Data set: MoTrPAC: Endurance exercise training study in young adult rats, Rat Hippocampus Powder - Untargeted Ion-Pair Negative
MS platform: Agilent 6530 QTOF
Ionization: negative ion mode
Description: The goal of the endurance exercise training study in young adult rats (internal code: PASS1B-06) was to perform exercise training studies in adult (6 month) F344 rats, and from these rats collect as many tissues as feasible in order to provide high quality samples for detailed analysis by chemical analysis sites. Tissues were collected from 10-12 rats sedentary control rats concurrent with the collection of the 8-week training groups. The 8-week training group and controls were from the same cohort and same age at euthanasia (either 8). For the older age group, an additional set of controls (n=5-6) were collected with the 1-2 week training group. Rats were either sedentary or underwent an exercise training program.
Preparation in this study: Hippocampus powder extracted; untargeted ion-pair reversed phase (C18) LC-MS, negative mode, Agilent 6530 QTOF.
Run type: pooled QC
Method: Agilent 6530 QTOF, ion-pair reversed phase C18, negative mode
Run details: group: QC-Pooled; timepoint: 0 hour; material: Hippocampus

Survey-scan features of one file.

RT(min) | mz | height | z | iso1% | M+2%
1.03 | 665.011 | 3.2e4 | 1 | 17 | 24
1.03 | 844.998 | 2.2e4 | - | - | -
1.03 | 485.023 | 2.0e4 | - | - | -
1.03 | 747.017 | 1.9e4 | 1 | 21 | -
1.03 | 479.002 | 1.8e4 | - | - | -
1.03 | 567.029 | 1.7e4 | - | - | -
1.03 | 920.983 | 1.3e4 | - | - | -
1.03 | 927.004 | 1.2e4 | - | - | -
1.03 | 838.977 | 1.2e4 | - | - | -
1.03 | 649.036 | 1.1e4 | 1 | 24 | -
1.03 | 387.042 | 1.0e4 | - | - | -
1.03 | 846.997 | 9.3e3 | - | - | -
1.03 | 674.965 | 9.0e3 | 1 | 28 | -
1.03 | 922.982 | 6.9e3 | - | - | -
1.03 | 742.995 | 6.8e3 | - | - | -
1.03 | 911.029 | 5.9e3 | - | - | -
1.03 | 1020.962 | 5.7e3 | - | - | -
1.03 | 929.004 | 4.4e3 | - | - | -
1.04 | 980.056 | 2.4e4 | - | - | -
1.04 | 494.977 | 8.7e3 | - | - | -
1.04 | 1034.938 | 8.0e3 | 1 | 43 | 57
1.04 | 772.946 | 7.4e3 | 1 | 41 | 49
1.04 | 952.933 | 7.2e3 | 1 | 35 | 72
1.04 | 856.952 | 6.3e3 | - | - | -
1.04 | 1132.923 | 5.1e3 | - | - | -
1.04 | 757.974 | 4.4e3 | - | - | -
1.06 | 870.927 | 5.6e3 | - | - | -
1.06 | 1050.920 | 5.2e3 | - | - | -
1.09 | 908.896 | 5.0e4 | 1 | 26 | 57
1.09 | 924.870 | 1.8e4 | 1 | 31 | 65
1.09 | 352.960 | 1.1e4 | - | - | -
1.09 | 994.901 | 8.9e3 | 1 | 28 | -
1.09 | 842.863 | 7.2e3 | - | - | -
1.09 | 844.863 | 5.2e3 | - | - | -
1.09 | 396.996 | 4.7e3 | - | - | -
1.09 | 1190.868 | 4.7e3 | 1 | 35 | -
1.09 | 1120.836 | 4.6e3 | - | - | -
1.11 | 696.960 | 1.2e5 | 1 | 17 | 32
1.11 | 712.934 | 1.1e5 | 1 | 16 | 34
1.11 | 614.953 | 1.1e5 | 1 | 16 | 33
